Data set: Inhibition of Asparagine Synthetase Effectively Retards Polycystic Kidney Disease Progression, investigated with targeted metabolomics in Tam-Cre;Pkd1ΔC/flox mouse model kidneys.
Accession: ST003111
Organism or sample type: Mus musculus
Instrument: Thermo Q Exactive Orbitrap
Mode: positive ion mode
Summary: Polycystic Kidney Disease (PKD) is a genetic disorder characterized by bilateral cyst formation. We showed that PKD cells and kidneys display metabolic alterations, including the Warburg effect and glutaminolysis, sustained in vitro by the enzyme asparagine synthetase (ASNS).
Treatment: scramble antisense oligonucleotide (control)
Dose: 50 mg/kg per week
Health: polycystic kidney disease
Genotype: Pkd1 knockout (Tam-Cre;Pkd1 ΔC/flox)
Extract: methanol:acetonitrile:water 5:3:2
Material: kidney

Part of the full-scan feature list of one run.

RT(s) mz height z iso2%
113 113.964 1.5e6 1 -
113 115.075 1.4e6 - -
113 273.167 8.0e5 1 -
113 425.215 7.3e5 1 -
113 251.185 5.2e5 1 -
113 314.233 3.8e5 1 -
113 98.014 3.7e5 - -
113 119.014 2.6e5 - -
113 494.812 2.2e5 - -
113 117.960 2.0e5 - -
113 373.274 1.2e5 - -
113 317.193 9.1e4 - -
113 255.207 9.0e4 - -
113 295.212 8.6e4 - -
113 174.953 7.7e4 - -
113 137.133 1.1e6 1 -
113 284.058 3.1e5 - -
113 270.170 2.6e5 - -
113 81.070 2.0e5 - -
113 90.008 2.0e5 - -
113 208.097 1.8e5 - -
113 77.999 1.7e5 - -
113 157.989 1.0e5 - -
113 286.058 9.9e4 - -
113 184.485 6.7e4 - -
113 135.117 5.9e4 - -
113 391.284 5.7e4 - -
113 217.180 5.2e4 - -
114 243.088 2.5e5 - -
114 222.693 2.0e5 - -
114 302.232 1.2e5 - -
114 258.116 7.5e4 - -
114 213.112 7.1e4 - -
114 310.162 7.0e4 - -
114 271.151 6.2e4 - -
114 213.149 6.2e4 - -
114 185.117 6.0e4 - -
114 445.277 5.8e4 - -
114 101.011 5.7e4 - -
114 165.983 5.3e4 - -
114 131.049 7.7e5 - -
114 202.217 5.1e5 - -
114 218.121 4.8e5 - -
114 198.149 3.7e5 - -
114 186.112 2.8e5 - -
114 216.159 2.5e5 - -
114 358.259 2.2e5 - -
114 488.243 1.9e5 - -
114 97.065 1.9e5 - -
114 269.138 1.4e5 - -
114 237.149 1.2e5 - -
114 316.145 9.8e4 - -
114 112.967 9.0e4 - -
114 201.112 7.0e4 - -
114 183.988 6.7e4 - -
114 334.274 6.5e4 - -
114 138.055 6.5e4 - -
114 293.136 5.6e4 - -
114 95.086 5.3e4 - -
114 262.238 5.3e5 - -
114 114.073 5.0e5 - -
114 237.174 2.3e5 - -
114 257.157 2.0e5 - -
114 89.008 1.8e5 - -
114 158.190 1.6e5 - -
114 339.141 1.2e5 - -
114 291.196 1.0e5 - -
114 379.296 9.6e4 - -
114 512.822 8.3e4 - -
114 224.988 6.5e4 - -
114 492.816 6.3e4 - -
114 334.186 6.2e4 - -
114 286.165 5.3e4 - -
114 482.361 4.2e5 1 -
114 110.521 2.5e5 - -
114 260.222 2.4e5 - -
114 158.986 2.2e5 - -
114 141.091 1.0e5 - -
114 126.972 8.7e4 - -
114 174.957 7.8e4 - -
114 258.170 7.6e4 - -
114 546.355 7.2e4 - -
114 388.226 6.9e4 - -
114 243.207 6.8e4 - -
114 223.094 5.1e4 - -
115 90.507 7.1e5 - -
115 113.017 4.6e5 - -
115 345.227 2.9e5 - -
115 244.227 2.4e5 - -
115 216.123 1.3e5 - -
115 267.157 1.1e5 - -
115 261.127 1.1e5 - -
115 463.123 1.0e5 - -
115 227.164 9.2e4 - -
115 178.991 8.8e4 - -
115 238.090 8.3e4 - -
115 125.096 6.5e4 - -
115 337.162 6.5e4 - -
115 309.206 6.1e4 - -
115 284.911 6.1e4 - -
